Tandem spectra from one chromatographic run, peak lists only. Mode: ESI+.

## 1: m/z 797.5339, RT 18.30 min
195.0027:999 211.1461:126 240.0958:118 245.1238:113 265.2224:118 381.1357:133 515.2544:135 603.5189:204 605.5240:159 625.5174:155 626.4983:157 663.9027:113 731.9604:180 797.5253:189

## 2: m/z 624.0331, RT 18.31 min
393.9704:34 475.9915:43 477.9877:64 540.0045:153 558.0148:47 622.0291:999 624.0338:32

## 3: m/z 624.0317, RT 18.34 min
393.9695:37 415.9713:30 455.9848:35 475.9923:45 477.9876:69 540.0065:149 558.0164:52 622.0293:999

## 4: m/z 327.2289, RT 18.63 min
103.0782:91 117.0924:49 126.0974:48 139.1093:54 149.0299:69 165.1767:50 166.0157:53 186.2149:50 197.1280:55 280.1591:48 285.2698:52 298.2726:52 325.2110:51 327.2271:999

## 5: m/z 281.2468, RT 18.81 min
98.9863:128 105.0707:163 121.0281:154 137.1362:108 148.8137:123 149.0237:999 150.0263:112 171.0809:242 213.1295:202 215.1415:170 223.1525:136 238.1617:110 240.1504:144 241.1496:157

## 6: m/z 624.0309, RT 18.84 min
393.9678:33 477.9877:54 540.0057:120 558.0150:46 622.0284:999

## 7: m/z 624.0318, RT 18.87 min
393.9686:38 455.9872:32 475.9925:31 477.9881:57 540.0040:125 558.0151:45 622.0281:999

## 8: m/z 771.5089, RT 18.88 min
108.0859:63 121.1022:102 131.0352:74 145.1724:70 195.0016:999 339.2901:141 441.3004:146 577.5150:122 578.5082:64 579.5196:64 603.5272:410 604.5170:87 604.5516:79 771.5167:200

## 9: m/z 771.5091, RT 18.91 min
195.0025:999 197.0065:72 222.9253:70 240.8874:72 247.2471:70 265.2586:101 321.2601:72 339.2881:138 351.2458:93 577.5179:165 580.5107:96 603.5298:412 604.5374:108 771.5190:129

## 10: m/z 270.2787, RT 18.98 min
105.0700:447 135.0798:527 147.0772:400 149.1294:565 159.1164:434 161.1309:476 163.1089:624 173.0978:438 175.1068:468 201.1630:734 203.1373:443 203.1689:409 258.1986:999 270.2791:822

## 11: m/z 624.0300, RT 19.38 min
393.9702:45 455.9839:37 475.9915:49 477.9887:66 540.0043:166 558.0164:52 622.0300:999 624.0386:33

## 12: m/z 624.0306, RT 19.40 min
393.9702:43 475.9904:39 477.9905:80 540.0046:196 558.0158:57 622.0289:999

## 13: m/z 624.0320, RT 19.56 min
331.9512:30 393.9703:38 413.9738:34 415.9715:33 455.9872:36 475.9938:47 477.9892:61 540.0066:177 558.0133:59 622.0298:999 624.0314:42

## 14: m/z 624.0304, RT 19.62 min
393.9691:40 413.9767:37 455.9880:40 475.9930:47 477.9889:73 540.0048:154 558.0143:61 622.0296:999 624.0353:32

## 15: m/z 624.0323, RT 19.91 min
393.9706:35 415.9704:31 455.9861:30 475.9926:40 477.9870:59 540.0052:163 558.0130:50 622.0287:999

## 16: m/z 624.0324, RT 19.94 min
393.9680:41 455.9863:35 475.9916:41 477.9884:77 540.0053:140 558.0143:49 622.0293:999 624.0356:33

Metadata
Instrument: maXis
Study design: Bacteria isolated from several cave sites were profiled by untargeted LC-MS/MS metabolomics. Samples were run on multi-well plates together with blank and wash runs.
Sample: run type: blank
Dataset: Cave Bacteria Metabolic Profiling
